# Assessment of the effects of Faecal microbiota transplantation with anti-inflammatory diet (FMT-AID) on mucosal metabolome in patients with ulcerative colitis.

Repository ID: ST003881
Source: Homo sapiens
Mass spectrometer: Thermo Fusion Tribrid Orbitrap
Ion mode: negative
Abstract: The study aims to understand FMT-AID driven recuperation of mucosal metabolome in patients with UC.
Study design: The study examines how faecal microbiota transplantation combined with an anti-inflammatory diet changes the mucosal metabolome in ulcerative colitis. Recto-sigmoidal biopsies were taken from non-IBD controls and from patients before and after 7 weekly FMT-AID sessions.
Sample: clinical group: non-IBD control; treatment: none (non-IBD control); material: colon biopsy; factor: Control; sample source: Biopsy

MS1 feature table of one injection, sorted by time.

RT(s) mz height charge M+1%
324 461.998 1.8e4 - -
324 235.109 1.3e4 - -
324 329.029 1.0e4 - -
324 171.947 9.5e3 - -
324 387.189 9.3e3 - -
324 511.981 9.1e3 - -
326 345.119 9.5e3 - -
327 291.135 7.2e4 - -
327 275.115 7.2e4 - -
327 481.140 5.9e4 1 22
327 306.077 5.0e4 - -
327 142.066 4.8e4 - -
327 583.360 3.8e4 - -
327 206.973 2.8e4 - -
327 124.040 1.9e4 - -
327 222.985 1.4e4 - -
327 649.082 8.7e3 - -
327 248.078 8.0e3 - -
327 154.996 7.5e3 - -
327 190.888 7.5e3 - -
327 135.902 6.5e3 - -
327 202.072 6.2e3 - -
329 511.151 3.0e4 - -
329 278.115 2.4e4 - -
329 384.130 2.3e4 - -
329 272.162 1.8e4 - -
329 295.128 1.5e4 - -
329 508.118 1.5e4 - -
329 558.065 9.8e3 - -
329 172.061 6.3e3 - -
331 227.140 9.0e4 1 15
331 732.289 8.9e4 1 28
331 240.994 8.0e4 - -
331 199.098 4.5e4 - -
331 227.104 4.1e4 - -
331 372.087 3.5e4 - -
331 259.076 1.6e4 - -
331 342.060 1.6e4 - -
331 513.341 1.1e4 - -
331 359.871 9.4e3 - -
331 663.161 6.7e3 - -
333 464.171 9.0e4 1 17
333 400.198 8.3e4 1 21
333 192.067 5.6e4 - -
333 249.038 4.8e4 - -
333 219.051 4.7e4 - -
333 91.013 4.2e4 - -
333 236.093 3.6e4 - -
333 295.140 3.6e4 - -
333 249.034 3.2e4 - -
333 143.035 2.8e4 - -
333 219.087 2.6e4 - -
333 349.120 2.5e4 - -
333 302.136 2.5e4 - -
333 201.077 2.3e4 - -
333 175.064 1.6e4 - -
333 381.215 1.2e4 - -
333 238.072 9.0e3 - -
333 308.125 8.9e3 - -
333 150.983 6.7e3 - -
333 160.070 5.9e3 - -
335 208.062 4.5e4 - -
335 393.123 3.0e4 - -
335 127.040 2.2e4 - -
335 568.773 1.5e4 - -
335 188.093 1.5e4 - -
335 236.057 1.4e4 - -
335 293.115 1.4e4 - -
335 221.082 9.3e3 - -
335 137.035 7.2e3 - -
335 168.030 6.6e3 - -
335 180.067 6.5e3 - -
335 90.908 6.2e3 - -
335 127.004 5.9e3 - -
336 263.114 6.1e4 - -
336 332.059 2.6e4 - -
336 456.176 2.0e4 - -
336 144.103 1.7e4 - -
336 279.099 1.3e4 - -
336 290.161 1.2e4 - -
336 330.167 1.2e4 - -
336 99.045 1.1e4 - -
336 161.082 7.0e3 - -
336 115.004 6.7e3 - -
338 258.042 4.3e4 - -
338 170.046 1.4e4 - -
338 142.929 1.1e4 - -
338 240.903 7.4e3 - -
340 126.031 2.6e4 - -
340 513.203 1.6e4 - -
340 427.182 1.5e4 - -
340 407.150 1.4e4 - -
340 358.149 9.3e3 - -
340 277.877 6.9e3 - -
342 90.994 4.1e4 - -
342 91.013 2.7e4 - -
342 190.056 1.7e4 - -
342 116.931 1.0e4 - -
342 222.077 1.0e4 - -
342 169.051 9.7e3 - -
342 220.062 8.1e3 - -
342 174.960 7.8e3 - -
342 139.004 7.4e3 - -
342 327.859 5.6e3 - -
343 190.045 1.9e4 - -
343 301.081 1.5e4 - -
343 229.156 1.3e4 - -
343 261.125 1.0e4 - -
343 336.891 5.4e3 - -
345 226.028 5.9e4 - -
345 716.294 3.2e4 - -
345 190.046 2.6e4 - -
345 307.987 2.2e4 - -
345 190.022 1.8e4 - -
345 360.178 1.1e4 - -
345 369.861 9.4e3 - -
345 176.035 7.2e3 - -
347 322.003 9.0e4 1 8
347 183.052 7.1e4 - -
347 304.036 6.7e4 - -
347 582.191 6.4e4 - -
347 258.039 5.9e4 - -
347 322.141 5.6e4 - -
347 160.040 3.6e4 - -
347 147.032 3.0e4 - -
347 206.046 2.8e4 - -
347 228.025 2.1e4 - -
347 146.025 1.8e4 - -
347 381.109 1.7e4 - -
347 304.044 1.4e4 - -
347 224.057 1.4e4 - -
347 284.162 1.3e4 - -
347 191.048 1.1e4 - -
347 234.058 9.9e3 - -
347 155.035 9.5e3 - -
347 326.026 9.4e3 - -
347 349.152 8.9e3 - -
349 204.030 2.7e4 - -
349 190.057 1.9e4 - -
349 190.080 1.7e4 - -
349 116.930 1.5e4 - -
349 320.008 9.5e3 - -
349 178.051 6.7e3 - -
349 103.920 5.1e3 - -
351 146.923 3.3e4 - -
351 294.110 2.9e4 - -
351 254.917 1.2e4 - -
351 159.979 7.6e3 - -
351 259.119 7.5e3 - -
351 652.081 6.2e3 - -
352 91.013 3.5e4 - -
352 357.089 3.4e4 - -
352 350.136 3.2e4 - -
352 380.147 2.1e4 - -
352 385.874 1.2e4 - -
352 252.904 9.2e3 - -
352 291.865 8.4e3 - -
352 423.002 8.2e3 - -
352 190.946 7.5e3 - -
352 390.874 7.0e3 - -
352 292.987 5.4e3 - -
352 91.099 5.3e3 - -
354 245.103 3.5e4 - -
354 410.157 2.7e4 - -
354 403.220 1.9e4 - -
354 706.286 1.9e4 - -
354 289.886 1.8e4 - -
354 381.177 7.8e3 - -
354 269.067 7.3e3 - -
354 258.042 6.9e3 - -
356 426.561 1.9e4 - -
356 321.119 1.3e4 - -
356 208.935 7.9e3 - -
356 325.901 7.4e3 - -
356 195.989 6.8e3 - -
358 335.044 2.6e4 - -
358 93.034 2.2e4 - -
358 347.024 1.6e4 - -
358 342.167 1.4e4 - -
358 378.073 1.4e4 - -
358 319.151 9.7e3 - -
358 352.034 9.5e3 - -
358 246.937 6.9e3 - -
358 152.996 6.3e3 - -
358 172.061 6.3e3 - -
359 159.939 9.2e4 - -
359 259.130 7.9e4 - -
359 405.977 5.7e4 - -
359 182.046 5.2e4 - -
359 118.927 3.7e4 - -
359 179.071 2.6e4 - -
359 158.941 2.1e4 - -
359 250.033 1.8e4 - -
359 94.981 1.0e4 - -
359 89.015 8.8e3 - -
359 174.960 8.0e3 - -
361 184.061 1.0e4 - -
361 489.571 8.6e3 - -
363 215.083 1.1e5 - -
363 276.088 3.0e4 - -
363 283.070 2.6e4 - -
363 116.931 9.7e3 - -
363 222.950 9.2e3 - -
363 227.093 7.3e3 - -
363 264.013 6.6e3 - -
363 168.991 6.1e3 - -
363 198.041 5.2e3 - -
365 161.936 4.0e4 - -
365 495.119 3.0e4 - -
365 258.992 1.4e4 - -
365 189.077 1.0e4 - -
365 248.078 8.0e3 - -
365 156.895 6.8e3 - -
367 126.905 2.0e4 - -
367 359.128 1.6e4 - -
367 162.934 1.3e4 - -
367 356.183 1.1e4 - -
367 116.914 8.0e3 - -
367 184.993 7.0e3 - -
367 130.929 6.9e3 - -
367 376.067 5.8e3 - -
368 488.171 6.8e4 1 22
368 288.052 1.4e4 - -
368 394.162 8.7e3 - -
368 286.908 7.0e3 - -
368 180.912 6.9e3 - -
368 134.865 6.8e3 - -
368 204.967 6.6e3 - -
368 172.958 6.6e3 - -
368 105.019 6.5e3 - -
368 147.066 5.6e3 - -
370 277.123 6.6e4 - -
370 313.100 3.1e4 - -
370 302.107 3.1e4 - -
370 340.119 3.0e4 - -
370 295.140 2.1e4 - -
370 289.130 1.6e4 - -
370 510.153 9.6e3 - -
370 315.097 9.1e3 - -
370 143.934 8.5e3 - -
370 114.056 7.7e3 - -
370 324.529 7.0e3 - -
370 433.872 6.2e3 - -
372 91.005 5.4e4 - -
372 327.859 7.8e3 - -
372 229.108 7.7e3 - -
372 191.020 7.2e3 - -
372 137.036 7.1e3 - -
374 411.127 3.2e4 - -
374 178.051 1.1e4 - -
374 91.235 8.3e3 - -
374 139.015 7.7e3 - -
375 378.169 1.8e4 - -
375 89.034 1.5e4 - -
375 201.077 1.2e4 - -
375 211.061 1.0e4 - -
375 428.215 9.3e3 - -
375 174.982 7.3e3 - -
375 112.004 7.3e3 - -
375 150.981 6.5e3 - -
375 237.062 5.9e3 - -
377 413.205 2.6e4 - -
377 233.103 2.6e4 - -
377 662.158 2.2e4 - -
377 248.900 1.6e4 - -
377 412.211 1.1e4 - -
377 145.942 6.6e3 - -
377 283.913 6.2e3 - -
377 174.887 6.2e3 - -
377 535.038 4.9e3 - -
379 293.115 3.3e4 - -
379 607.078 2.1e4 - -
379 245.103 2.0e4 - -
379 89.015 1.6e4 - -
379 138.980 1.3e4 - -
379 395.193 1.2e4 - -
379 286.970 1.2e4 - -
379 125.024 1.1e4 - -
379 174.960 9.5e3 - -
379 112.972 9.2e3 - -
379 403.879 8.5e3 - -
379 380.175 7.6e3 - -
381 91.013 4.9e4 - -
381 90.993 4.3e4 - -
381 166.924 1.7e4 - -
381 259.934 1.4e4 - -
381 203.092 1.1e4 - -
381 217.108 1.1e4 - -
381 237.908 8.6e3 - -
381 85.029 8.3e3 - -
381 225.113 6.5e3 - -
383 191.946 3.2e4 - -
383 414.214 2.2e4 - -
383 460.108 1.3e4 - -
383 275.114 1.3e4 - -
383 381.214 1.2e4 - -
383 95.025 7.8e3 - -
383 231.871 6.5e3 - -
384 565.048 8.7e4 - -
384 178.978 4.9e4 - -
384 146.923 3.6e4 - -
384 230.103 1.7e4 - -
384 502.118 1.2e4 - -
384 132.868 1.1e4 - -
384 175.061 8.0e3 - -
384 202.072 7.6e3 - -
384 167.035 5.7e3 - -
386 164.927 5.2e4 - -
386 146.961 4.8e4 - -
386 152.978 4.2e4 - -
386 443.866 1.2e4 - -
386 421.884 8.6e3 - -
386 327.921 6.4e3 - -
386 200.986 5.9e3 - -
386 351.905 5.7e3 - -
388 606.075 1.0e5 - -
388 246.887 2.6e4 - -
388 261.135 1.3e4 - -
388 363.099 8.8e3 - -
388 177.019 8.0e3 - -
388 194.990 7.2e3 - -
388 135.902 6.5e3 - -
388 241.892 6.4e3 - -
388 172.061 6.3e3 - -
388 111.045 6.0e3 - -
388 505.836 4.8e3 - -
390 176.960 1.7e4 - -
390 318.146 1.0e4 - -
390 316.888 9.8e3 - -
390 437.849 9.1e3 - -
390 130.983 5.7e3 - -
390 106.019 4.8e3 - -
391 91.005 5.7e4 - -
391 175.959 4.1e4 - -
391 211.918 1.2e4 - -
391 176.952 1.1e4 - -
391 174.960 8.7e3 - -
391 150.983 7.2e3 - -
391 143.934 6.3e3 - -
391 663.161 5.6e3 - -
393 218.982 2.5e4 - -
393 566.052 1.7e4 - -
393 277.129 1.6e4 - -
393 489.572 9.0e3 - -
393 197.963 5.8e3 - -
395 421.013 1.9e4 - -
395 232.915 1.7e4 - -
395 174.951 1.7e4 - -
395 375.878 1.6e4 - -
395 238.932 1.4e4 - -
395 286.177 1.3e4 - -
395 234.041 1.3e4 - -
395 195.066 1.1e4 - -
395 376.086 1.1e4 - -
395 628.056 1.0e4 - -
395 268.869 9.4e3 - -
395 241.120 7.9e3 - -
395 249.964 6.5e3 - -
395 156.895 5.8e3 - -
397 758.869 3.1e4 2 95
397 206.046 2.4e4 - -
397 312.157 1.1e4 - -
397 316.188 1.0e4 - -
397 283.903 8.9e3 - -
397 100.004 7.7e3 - -
397 320.887 7.5e3 - -
397 205.087 7.2e3 - -
397 222.947 5.6e3 - -
398 327.072 9.1e4 1 15
398 146.923 3.3e4 - -
398 339.166 2.4e4 - -
398 229.874 1.7e4 - -
398 325.537 1.6e4 - -
398 228.960 1.4e4 - -
398 431.234 1.3e4 - -
398 280.083 1.2e4 - -
398 300.193 1.1e4 - -
398 652.082 9.1e3 - -
398 160.939 8.7e3 - -
398 232.935 8.1e3 - -
400 650.792 1.0e5 2 65
400 402.134 3.1e4 - -
400 661.783 1.9e4 - -
400 389.041 1.4e4 - -
400 261.125 1.2e4 - -
400 784.150 9.5e3 - -
400 587.030 9.4e3 - -
400 139.004 8.4e3 - -
400 143.935 6.9e3 - -
400 112.004 6.7e3 - -
400 321.156 6.4e3 - -
402 91.013 4.6e4 - -
402 282.110 2.6e4 - -
402 215.093 1.8e4 - -
402 395.060 1.1e4 - -
402 162.934 9.3e3 - -
402 116.942 8.2e3 - -
404 159.066 1.2e5 1 8
404 256.080 1.8e4 - -
404 438.567 1.3e4 - -
